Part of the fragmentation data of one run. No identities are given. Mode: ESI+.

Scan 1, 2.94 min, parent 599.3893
599.387 100 | 102.091 64 | 128.111 21 | 216.130 21 | 456.126 16 |
513.025 16 | 249.904 15 | 350.146 15 | 286.842 15 | 448.058 14 |
466.969 14 | 165.019 14 | 271.012 13 | 330.918 13

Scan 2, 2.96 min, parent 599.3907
599.384 100 | 278.908 29 | 266.996 24 | 304.994 23 | 475.952 23 |
454.091 19 | 439.055 18 | 538.465 18 | 102.095 17 | 416.243 17 |
169.031 17 | 209.083 17 | 173.005 16 | 298.140 16

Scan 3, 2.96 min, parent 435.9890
86.097 100 | 220.107 36 | 319.169 32 | 349.700 25 | 295.180 20 |
210.847 19 | 378.687 17 | 376.204 17 | 285.192 16 | 293.153 15 |
308.131 15 | 98.097 15 | 125.029 14 | 398.804 14

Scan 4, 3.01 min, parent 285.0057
267.979 100 | 225.967 36 | 265.982 29 | 117.058 27 | 223.971 18 |
143.073 14 | 268.981 10 | 266.988 8 | 285.005 7 | 144.079 7 |
224.975 7 | 211.989 5 | 158.081 5 | 247.921 4

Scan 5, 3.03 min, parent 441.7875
441.790 100 | 184.072 21 | 198.083 20 | 327.008 19 | 397.218 19 |
185.092 19 | 292.912 18 | 190.020 18 | 227.026 16 | 403.052 16 |
140.071 15 | 437.517 15 | 200.137 15 | 269.018 15

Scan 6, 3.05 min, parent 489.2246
489.220 100 | 285.137 65 | 110.071 54 | 212.117 43 | 257.144 31 |
205.098 28 | 384.939 23 | 374.191 21 | 227.018 18 | 415.210 18 |
279.140 17 | 315.006 17 | 131.069 16 | 138.056 16

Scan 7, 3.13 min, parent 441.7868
441.789 100 | 299.142 49 | 102.092 22 | 216.125 21 | 323.049 21 |
254.030 18 | 271.139 18 | 186.091 17 | 191.118 17 | 391.923 17 |
203.053 16 | 430.945 16 | 86.096 15 | 312.954 15

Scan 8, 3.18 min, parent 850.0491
808.002 100 | 808.999 26 | 675.977 19 | 850.046 12 | 233.167 12 |
156.006 10 | 792.702 10 | 609.028 9 | 461.001 9 | 829.617 9 |
181.079 9 | 809.996 9 | 572.759 9 | 423.179 8

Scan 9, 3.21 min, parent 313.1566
120.081 100 | 313.159 15 | 121.085 11 | 166.089 7 | 230.143 6 |
246.068 5 | 223.028 4 | 191.025 4 | 114.948 4 | 151.077 4 |
183.060 4 | 291.023 4 | 166.071 4 | 253.045 4

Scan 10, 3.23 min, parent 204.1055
204.108 100 | 187.078 32 | 100.111 26 | 188.077 12 | 98.986 10 |
105.004 9 | 144.082 8 | 81.068 7 | 101.984 7 | 127.044 6 |
170.112 6 | 86.990 6 | 136.953 6 | 139.964 6

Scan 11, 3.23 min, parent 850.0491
808.003 100 | 850.052 24 | 808.983 12 | 129.105 11 | 809.030 10 |
185.948 9 | 166.059 9 | 675.963 8 | 144.068 7 | 245.935 7 |
529.925 7 | 765.152 7 | 588.031 7 | 487.772 7

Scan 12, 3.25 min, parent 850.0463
808.004 100 | 850.050 23 | 809.034 22 | 319.944 18 | 231.118 16 |
485.285 16 | 846.495 15 | 460.997 14 | 810.539 14 | 129.102 13 |
836.905 13 | 654.364 12 | 80.947 12 | 248.911 12

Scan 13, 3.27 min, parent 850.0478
808.002 100 | 809.011 23 | 846.480 12 | 850.056 12 | 203.054 11 |
543.961 11 | 846.774 11 | 147.081 11 | 151.990 10 | 148.963 9 |
328.970 9 | 516.720 9 | 760.014 9 | 367.905 9

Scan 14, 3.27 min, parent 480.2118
480.212 100 | 285.128 24 | 152.073 19 | 267.113 18 | 194.084 15 |
286.126 12 | 303.146 12 | 337.034 11 | 190.895 11 | 345.136 11 |
270.933 10 | 435.190 10 | 445.185 10 | 407.271 10

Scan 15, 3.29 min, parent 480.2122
480.213 100 | 86.097 43 | 285.123 35 | 194.083 30 | 136.079 30 |
239.122 28 | 306.169 23 | 212.092 23 | 380.111 23 | 210.103 22 |
285.028 21 | 437.474 20 | 304.156 19 | 286.118 18

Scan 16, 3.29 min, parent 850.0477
808.008 100 | 808.994 45 | 315.935 21 | 848.068 18 | 667.883 14 |
407.124 14 | 279.047 13 | 537.308 13 | 557.817 12 | 308.053 12 |
213.123 11 | 514.175 11 | 554.920 11 | 846.887 11

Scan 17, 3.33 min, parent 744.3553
744.357 100 | 432.819 25 | 651.278 23 | 642.298 21 | 136.050 19 |
570.729 19 | 427.145 19 | 725.371 18 | 362.670 17 | 525.743 17 |
136.072 17 | 707.340 16 | 274.095 16 | 511.151 16

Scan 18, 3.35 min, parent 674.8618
674.854 100 | 234.131 20 | 469.765 19 | 614.304 15 | 178.138 15 |
411.012 14 | 402.194 14 | 307.125 13 | 155.078 13 | 408.247 13 |
217.113 12 | 351.704 12 | 480.244 12 | 328.144 12

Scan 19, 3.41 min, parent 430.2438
430.249 100 | 216.121 52 | 123.119 23 | 81.069 13 | 393.738 9 |
218.048 9 | 242.148 9 | 176.089 9 | 235.154 9 | 159.058 8 |
175.152 8 | 290.113 8 | 195.066 8 | 152.977 8

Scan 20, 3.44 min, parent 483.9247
86.095 100 | 132.100 61 | 159.089 26 | 178.063 17 | 424.275 17 |
129.105 15 | 330.953 14 | 430.871 14 | 80.950 14 | 380.211 13 |
217.080 12 | 470.946 12 | 286.956 11 | 323.113 11

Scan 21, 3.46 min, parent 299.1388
299.141 100 | 271.146 24 | 225.103 14 | 257.126 14 | 182.082 10 |
239.122 10 | 217.162 9 | 117.040 8 | 281.155 8 | 277.343 8 |
283.050 8 | 149.984 8 | 288.894 8 | 121.101 7

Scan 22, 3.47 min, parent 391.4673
86.097 100 | 159.091 49 | 239.123 10 | 279.023 10 | 143.092 9 |
182.877 9 | 382.146 9 | 259.170 8 | 242.241 8 | 133.087 8 |
330.176 8 | 110.080 8 | 278.102 8 | 134.096 7

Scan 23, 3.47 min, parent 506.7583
129.102 100 | 104.053 71 | 506.756 68 | 86.095 68 | 244.123 41 |
465.743 40 | 480.252 40 | 502.501 39 | 102.057 35 | 406.901 31 |
173.094 29 | 436.916 27 | 504.150 26 | 412.896 24

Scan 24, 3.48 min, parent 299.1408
299.138 100 | 226.111 25 | 212.131 23 | 284.116 19 | 212.098 19 |
217.159 17 | 225.052 15 | 225.002 15 | 271.142 14 | 173.959 12 |
197.016 11 | 139.075 11 | 209.051 10 | 209.109 10

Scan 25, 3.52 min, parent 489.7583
489.756 100 | 115.038 24 | 118.066 19 | 216.124 19 | 287.045 17 |
412.151 17 | 132.097 16 | 271.970 16 | 176.065 16 | 404.759 16 |
188.004 16 | 271.119 16 | 335.136 14 | 372.917 14

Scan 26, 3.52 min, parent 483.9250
86.097 100 | 296.149 33 | 132.099 25 | 209.011 19 | 239.104 18 |
194.921 17 | 376.004 17 | 139.066 17 | 481.244 16 | 297.000 15 |
302.222 15 | 253.168 15 | 160.110 15 | 183.107 15

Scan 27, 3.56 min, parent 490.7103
490.710 100 | 110.070 16 | 434.169 7 | 475.704 6 | 130.065 6 |
435.168 5 | 354.113 4 | 434.664 4 | 296.155 3 | 225.014 3 |
266.118 3 | 321.120 3 | 383.651 3 | 341.407 3

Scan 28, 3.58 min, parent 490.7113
490.712 100 | 110.071 12 | 311.115 8 | 411.165 8 | 434.182 8 |
86.096 7 | 435.167 6 | 124.084 6 | 468.202 6 | 449.062 5 |
242.042 5 | 213.068 5 | 436.124 5 | 129.988 4

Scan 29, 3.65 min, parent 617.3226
477.993 100 | 540.005 96 | 393.977 81 | 331.954 67 | 455.988 65 |
617.315 57 | 287.949 57 | 413.980 53 | 267.939 47 | 351.960 45 |
311.942 42 | 332.941 42 | 274.933 36 | 349.971 36

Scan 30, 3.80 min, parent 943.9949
943.996 100 | 274.096 34 | 382.971 24 | 485.867 21 | 741.785 19 |
329.119 18 | 400.913 18 | 474.854 17 | 484.278 17 | 814.774 17 |
834.898 17 | 292.762 17 | 173.074 17 | 548.018 17

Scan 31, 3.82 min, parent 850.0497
808.005 100 | 809.008 42 | 675.976 26 | 850.050 23 | 245.936 16 |
363.046 16 | 238.962 15 | 605.251 14 | 451.943 14 | 225.928 14 |
814.991 14 | 774.106 13 | 246.922 13 | 255.112 13

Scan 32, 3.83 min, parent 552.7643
86.097 100 | 132.103 28 | 498.492 17 | 281.122 16 | 478.228 14 |
110.070 14 | 152.079 13 | 348.133 12 | 421.669 12 | 188.081 10 |
273.000 10 | 212.062 9 | 390.144 9 | 204.080 9

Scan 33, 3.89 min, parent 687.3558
687.357 100 | 462.235 28 | 122.099 23 | 558.250 21 | 612.825 21 |
86.100 19 | 667.343 19 | 668.441 19 | 548.303 18 | 201.125 18 |
386.990 18 | 622.656 18 | 221.138 17 | 338.689 17

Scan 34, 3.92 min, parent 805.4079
805.410 100 | 246.107 37 | 646.340 28 | 159.091 28 | 216.106 25 |
322.127 25 | 787.386 25 | 201.123 24 | 130.065 21 | 426.050 19 |
279.051 18 | 316.128 18 | 454.891 18 | 211.090 18

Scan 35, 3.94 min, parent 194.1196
194.118 100 | 175.014 30 | 133.065 28 | 154.085 25 | 107.052 24 |
98.987 23 | 191.103 21 | 192.018 19 | 135.033 16 | 123.112 7

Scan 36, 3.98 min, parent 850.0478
807.997 100 | 809.002 29 | 850.039 20 | 199.108 14 | 227.930 12 |
236.958 12 | 299.928 12 | 655.641 11 | 622.920 11 | 337.941 10 |
129.113 10 | 319.933 9 | 363.215 9 | 165.943 9

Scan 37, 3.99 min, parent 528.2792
86.096 100 | 132.103 44 | 454.230 27 | 236.119 22 | 251.151 22 |
455.225 20 | 255.212 19 | 231.109 19 | 387.031 18 | 340.079 18 |
479.578 18 | 130.068 17 | 487.160 17 | 448.746 16

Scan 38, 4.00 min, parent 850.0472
808.002 100 | 809.011 18 | 452.947 10 | 506.217 10 | 701.073 10 |
850.038 10 | 675.961 9 | 462.494 9 | 583.969 9 | 371.228 9 |
388.170 8 | 693.989 8 | 104.072 8 | 226.123 8

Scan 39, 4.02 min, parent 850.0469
807.995 100 | 248.913 32 | 809.009 25 | 850.045 17 | 451.954 14 |
204.096 14 | 570.835 13 | 655.972 12 | 164.923 11 | 423.013 11 |
396.190 11 | 279.986 10 | 439.753 10 | 777.985 10

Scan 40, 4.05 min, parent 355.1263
355.124 100 | 323.099 41 | 341.107 25 | 274.086 24 | 136.120 21 |
297.123 21 | 337.017 20 | 202.105 20 | 229.050 20 | 101.058 18 |
194.095 18 | 201.162 18 | 123.081 17 | 220.028 17

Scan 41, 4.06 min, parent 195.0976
135.043 100 | 150.092 98 | 137.053 77 | 170.970 69 | 183.017 49 |
105.071 41 | 139.110 36 | 137.106 26 | 91.052 18

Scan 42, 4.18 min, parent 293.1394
227.118 100 | 225.103 71 | 199.121 68 | 267.116 41 | 285.124 41 |
286.131 41 | 211.084 37 | 184.100 34 | 212.093 32 | 224.108 32 |
239.119 30 | 279.144 29 | 284.130 28 | 223.121 28

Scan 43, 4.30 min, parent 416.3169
416.315 100 | 299.138 64 | 300.140 20 | 240.122 8 | 301.159 4 |
414.189 4 | 255.112 4 | 284.129 3 | 256.123 3 | 299.102 3 |
197.073 3 | 212.132 3 | 263.013 3 | 372.256 3

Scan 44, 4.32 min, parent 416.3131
416.311 100 | 299.141 91 | 237.087 16 | 143.080 13 | 298.957 10 |
223.101 10 | 121.064 9 | 228.123 9 | 251.062 9 | 303.182 9 |
313.192 9 | 327.124 9 | 337.142 9 | 181.071 9

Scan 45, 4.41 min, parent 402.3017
402.297 100 | 382.165 22 | 270.188 17 | 188.069 16 | 390.668 16 |
318.129 15 | 223.120 15 | 154.090 14 | 152.143 14 | 400.125 14 |
317.892 14 | 220.966 13 | 251.037 13 | 197.045 13

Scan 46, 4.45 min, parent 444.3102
444.312 100 | 299.139 78 | 300.141 16 | 370.276 11 | 371.280 9 |
197.112 8 | 356.258 7 | 239.150 6 | 123.032 6 | 225.107 6 |
285.185 6 | 254.118 5 | 297.136 4 | 259.176 4

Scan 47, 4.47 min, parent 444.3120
444.312 100 | 299.135 13 | 403.208 6 | 239.131 5 | 357.993 5 |
173.976 5 | 370.259 5 | 275.083 4 | 343.160 4 | 234.092 4 |
371.241 4 | 385.209 4 | 158.999 4 | 169.124 4

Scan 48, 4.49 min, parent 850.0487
808.004 100 | 808.996 29 | 809.038 24 | 245.937 21 | 850.041 18 |
411.949 17 | 363.215 15 | 655.967 14 | 445.235 14 | 543.957 13 |
455.039 12 | 493.120 12 | 675.997 12 | 736.209 12

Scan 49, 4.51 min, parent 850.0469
807.999 100 | 809.018 22 | 809.976 17 | 850.046 15 | 120.080 13 |
706.454 13 | 385.197 11 | 423.038 11 | 283.211 10 | 319.929 10 |
705.955 10 | 154.997 10 | 299.934 9 | 336.231 9

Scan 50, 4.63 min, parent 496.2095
303.133 100 | 243.114 29 | 414.338 26 | 301.125 21 | 354.282 21 |
269.097 14 | 387.120 13 | 372.292 13 | 401.149 12 | 285.114 12 |
156.087 11 | 323.770 11 | 316.938 11 | 302.133 11

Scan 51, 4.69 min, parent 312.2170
85.026 100 | 123.118 43 | 95.091 41 | 282.980 41 | 173.024 40 |
174.108 39 | 223.105 39 | 254.873 39 | 268.093 39 | 96.052 35 |
261.106 35 | 277.974 34 | 180.129 33 | 253.146 33

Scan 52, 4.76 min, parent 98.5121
96.008 100 | 87.004 95 | 77.998 37 | 96.033 26

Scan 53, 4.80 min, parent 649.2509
325.118 100 | 255.115 33 | 631.232 26 | 299.142 26 | 301.119 25 |
300.142 23 | 241.098 22 | 265.097 21 | 224.125 19 | 327.134 19 |
238.119 19 | 326.119 18 | 235.087 18 | 283.114 17

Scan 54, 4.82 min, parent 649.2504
325.116 100 | 649.252 98 | 299.139 71 | 631.240 58 | 281.128 55 |
297.121 30 | 326.124 28 | 279.109 27 | 301.116 27 | 251.112 26 |
266.104 24 | 531.221 24 | 241.099 24 | 255.109 23

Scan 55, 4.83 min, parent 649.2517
649.249 100 | 325.114 80 | 631.237 54 | 299.133 46 | 283.112 43 |
301.129 40 | 255.106 30 | 280.118 29 | 289.116 29 | 269.089 27 |
239.114 23 | 632.236 23 | 297.125 21 | 326.124 21

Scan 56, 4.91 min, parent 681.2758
299.140 100 | 429.166 84 | 430.173 60 | 187.091 31 | 300.152 31 |
345.143 25 | 369.141 25 | 649.255 23 | 230.965 22 | 645.241 21 |
651.279 20 | 239.123 20 | 331.094 19 | 571.316 19

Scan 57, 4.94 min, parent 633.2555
345.146 100 | 401.309 68 | 633.262 67 | 270.112 33 | 271.108 28 |
254.085 23 | 225.100 22 | 437.332 21 | 290.141 20 | 241.095 19 |
419.339 19 | 403.314 17 | 616.223 16 | 301.165 16

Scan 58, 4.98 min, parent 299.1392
299.141 100 | 211.124 15 | 239.120 13 | 271.143 13 | 212.134 12 |
240.127 12 | 151.022 11 | 237.025 11 | 259.133 9 | 116.078 9 |
225.095 8 | 270.137 8 | 297.195 8 | 210.082 8

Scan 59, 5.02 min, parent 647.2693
313.120 100 | 299.139 97 | 325.117 68 | 253.097 68 | 629.259 54 |
331.130 50 | 281.092 49 | 241.102 46 | 255.111 43 | 314.122 43 |
329.157 41 | 301.127 33 | 174.095 32 | 632.222 28

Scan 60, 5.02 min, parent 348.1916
120.080 100 | 219.963 23 | 287.118 19 | 198.108 18 | 126.023 16 |
245.123 15 | 270.110 15 | 98.077 14 | 224.065 14 | 122.087 13 |
184.171 13 | 307.122 13 | 315.140 13 | 346.161 13

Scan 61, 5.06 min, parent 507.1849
443.140 100 | 154.934 33 | 172.941 28 | 211.937 27 | 345.169 24 |
271.208 24 | 425.135 22 | 213.971 22 | 197.135 21 | 407.118 21 |
484.171 19 | 466.153 17 | 136.924 15 | 327.167 15

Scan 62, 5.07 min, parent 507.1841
443.144 100 | 464.117 32 | 425.149 29 | 345.174 24 | 444.146 22 |
253.194 20 | 343.134 18 | 229.947 17 | 299.142 17 | 466.059 15 |
171.115 14 | 327.151 13 | 484.172 13 | 136.924 13

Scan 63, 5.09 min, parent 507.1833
443.141 100 | 444.143 28 | 136.922 21 | 466.151 17 | 343.136 17 |
172.943 16 | 502.176 16 | 425.144 14 | 131.976 13 | 484.166 13 |
461.156 12 | 214.966 11 | 213.162 11 | 154.933 10

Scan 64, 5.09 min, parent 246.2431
246.240 100 | 124.089 13 | 155.165 10 | 158.142 9 | 204.070 9 |
229.235 8 | 199.134 8 | 170.124 7 | 89.080 7 | 127.117 7 |
198.999 7 | 116.986 7 | 134.102 7 | 182.138 7

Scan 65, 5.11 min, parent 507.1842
443.141 100 | 484.171 34 | 343.133 21 | 195.959 20 | 444.140 20 |
507.190 20 | 425.129 18 | 464.124 16 | 113.961 14 | 136.924 14 |
345.178 14 | 213.969 13 | 267.232 13 | 131.977 13

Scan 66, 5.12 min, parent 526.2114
443.141 100 | 425.127 32 | 154.934 31 | 213.967 19 | 484.168 18 |
136.922 17 | 407.119 16 | 444.138 16 | 426.135 15 | 195.962 13 |
309.148 12 | 408.133 12 | 445.154 10 | 485.179 10

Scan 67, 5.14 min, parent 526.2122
443.138 100 | 425.122 35 | 213.968 32 | 136.919 27 | 154.934 27 |
253.194 26 | 208.972 19 | 130.088 18 | 174.943 18 | 276.898 18 |
97.065 17 | 100.950 17 | 177.952 16 | 461.152 16

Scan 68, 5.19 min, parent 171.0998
171.101 100 | 146.996 15 | 84.961 15 | 131.929 14 | 128.026 10 |
115.076 9 | 128.929 7 | 118.905 7 | 147.939 7 | 109.065 6 |
165.008 5 | 143.127 5

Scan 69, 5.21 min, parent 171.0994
171.097 100 | 153.018 10 | 151.050 9 | 115.043 7 | 150.012 7 |
165.010 7 | 128.947 6 | 129.063 6 | 157.044 6 | 110.067 6 |
135.115 6 | 121.008 4 | 128.074 4

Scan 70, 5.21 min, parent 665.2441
315.134 100 | 333.110 96 | 315.100 47 | 269.090 27 | 233.089 24 |
334.111 23 | 188.069 23 | 316.133 15 | 297.122 14 | 461.149 14 |
518.156 13 | 291.100 13 | 528.220 12 | 241.100 12

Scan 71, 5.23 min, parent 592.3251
184.076 100 | 592.332 74 | 590.317 50 | 589.306 42 | 104.106 35 |
333.187 31 | 465.231 22 | 346.191 19 | 421.233 17 | 86.097 17 |
185.077 15 | 406.231 13 | 274.993 13 | 300.141 12

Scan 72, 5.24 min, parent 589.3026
184.073 100 | 589.305 51 | 464.211 43 | 333.185 28 | 246.980 19 |
465.226 17 | 587.287 16 | 556.299 16 | 466.250 15 | 509.073 15 |
374.278 14 | 346.189 13 | 426.132 13 | 343.156 12

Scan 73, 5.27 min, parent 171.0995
171.099 100 | 125.030 12 | 111.066 11 | 145.077 11 | 132.054 9 |
132.989 9 | 126.091 8 | 110.059 8 | 118.057 8 | 128.980 8 |
154.965 8 | 95.084 7 | 165.043 6 | 139.882 6

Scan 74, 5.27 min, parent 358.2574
358.262 100 | 85.028 19 | 155.148 18 | 299.139 17 | 261.184 14 |
81.071 13 | 233.052 13 | 230.956 12 | 149.060 12 | 355.098 11 |
149.134 11 | 189.007 10 | 260.046 10 | 198.961 9

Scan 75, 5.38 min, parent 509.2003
445.153 100 | 136.922 78 | 211.930 54 | 113.961 50 | 172.944 38 |
446.160 37 | 213.941 37 | 267.228 35 | 427.152 35 | 486.198 32 |
313.230 31 | 487.191 30 | 234.943 28 | 435.126 26

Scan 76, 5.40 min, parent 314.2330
314.230 100 | 85.028 83 | 279.227 24 | 297.169 22 | 307.127 18 |
232.073 17 | 237.144 16 | 300.131 16 | 84.048 16 | 231.056 16 |
255.212 16 | 297.196 16 | 129.077 15 | 295.235 15

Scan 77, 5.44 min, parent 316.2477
316.252 100 | 85.028 74 | 285.135 39 | 201.056 33 | 136.932 18 |
123.119 17 | 205.118 17 | 271.151 17 | 103.043 17 | 173.139 16 |
257.175 15 | 147.012 14 | 199.127 14 | 223.146 13

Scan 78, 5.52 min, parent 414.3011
414.298 100 | 159.120 27 | 76.041 24 | 397.290 23 | 215.181 22 |
253.050 17 | 148.123 12 | 173.131 12 | 321.262 12 | 213.162 12 |
238.138 12 | 292.183 12 | 147.116 12 | 161.083 12

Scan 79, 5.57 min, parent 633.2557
299.141 100 | 633.251 70 | 631.267 38 | 300.144 38 | 617.267 32 |
630.369 25 | 527.192 24 | 238.109 22 | 515.237 22 | 190.084 21 |
212.127 21 | 206.100 20 | 212.100 20 | 162.007 20

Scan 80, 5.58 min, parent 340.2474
340.244 100 | 85.028 52 | 95.087 18 | 179.140 15 | 129.073 14 |
111.084 12 | 197.045 12 | 311.134 12 | 279.156 12 | 243.106 10 |
296.130 10 | 161.097 10 | 163.146 10 | 157.047 9

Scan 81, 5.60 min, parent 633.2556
299.136 100 | 633.258 40 | 300.147 38 | 271.101 22 | 187.152 21 |
148.076 17 | 215.087 17 | 227.180 16 | 107.087 16 | 255.111 16 |
429.167 16 | 330.118 15 | 256.110 15 | 271.142 15

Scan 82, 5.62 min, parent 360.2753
360.277 100 | 85.029 26 | 176.914 6 | 187.111 5 | 118.920 5 |
177.104 4 | 346.164 4 | 128.066 4 | 147.112 4 | 199.076 4 |
230.947 4 | 97.100 4 | 139.004 4 | 170.913 4

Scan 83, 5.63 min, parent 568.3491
356.298 100 | 374.305 43 | 357.294 40 | 184.077 30 | 321.262 25 |
488.260 24 | 83.021 21 | 123.081 19 | 199.151 19 | 420.184 19 |
185.070 18 | 255.219 18 | 340.279 18 | 471.254 18

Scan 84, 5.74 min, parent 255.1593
195.140 100 | 255.156 51 | 109.103 19 | 236.065 17 | 147.116 16 |
195.004 15 | 200.025 15 | 158.109 13 | 120.032 13 | 123.083 11 |
151.148 11 | 241.938 10 | 151.129 10 | 112.085 10

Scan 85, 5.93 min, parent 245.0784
245.077 100 | 103.049 14 | 121.067 13 | 224.081 13 | 124.089 12 |
181.156 12 | 186.077 12 | 86.096 10 | 142.996 10 | 88.956 10 |
242.008 9 | 219.932 9 | 229.141 9 | 95.083 8

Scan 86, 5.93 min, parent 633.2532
633.257 100 | 299.141 41 | 287.140 7 | 255.113 7 | 427.141 6 |
222.087 6 | 241.100 6 | 189.100 5 | 271.148 5 | 250.109 4 |
300.141 4 | 616.235 4 | 239.077 4 | 159.092 4

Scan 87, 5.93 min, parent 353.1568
251.978 100 | 235.124 98 | 121.104 96 | 195.151 89 | 169.121 85 |
128.050 83 | 351.116 83 | 123.080 79 | 132.099 75 | 115.064 74 |
207.110 70 | 249.096 68 | 259.206 68 | 337.035 68

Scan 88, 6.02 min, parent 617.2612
599.254 100 | 617.255 74 | 600.250 62 | 582.241 57 | 581.249 51 |
299.141 41 | 540.006 41 | 393.974 25 | 297.123 23 | 209.112 22 |
309.953 21 | 315.132 21 | 439.197 21 | 227.927 20

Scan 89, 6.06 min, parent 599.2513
599.249 100 | 299.140 54 | 297.125 47 | 184.074 25 | 300.145 23 |
315.140 21 | 581.232 21 | 303.133 17 | 582.245 16 | 583.251 15 |
313.117 15 | 239.120 15 | 301.156 14 | 464.193 14

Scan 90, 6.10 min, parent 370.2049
370.203 100 | 324.197 18 | 95.085 18 | 209.135 15 | 132.010 13 |
133.096 12 | 174.962 12 | 309.706 12 | 206.189 10 | 185.137 10 |
192.987 10 | 99.114 9 | 285.131 9 | 296.182 9

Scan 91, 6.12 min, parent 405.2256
405.228 100 | 403.211 11 | 209.078 9 | 234.079 6 | 326.130 6 |
221.119 6 | 286.189 5 | 320.994 5 | 188.067 5 | 211.101 5 |
273.147 5 | 339.019 5 | 159.015 5 | 179.106 5

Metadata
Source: Homo sapiens
Mass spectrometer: maXis 4G
Preparation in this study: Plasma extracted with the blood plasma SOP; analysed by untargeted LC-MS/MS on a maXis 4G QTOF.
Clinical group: healthy
Material: blood plasma
Project: Nobel twin study blood plasma
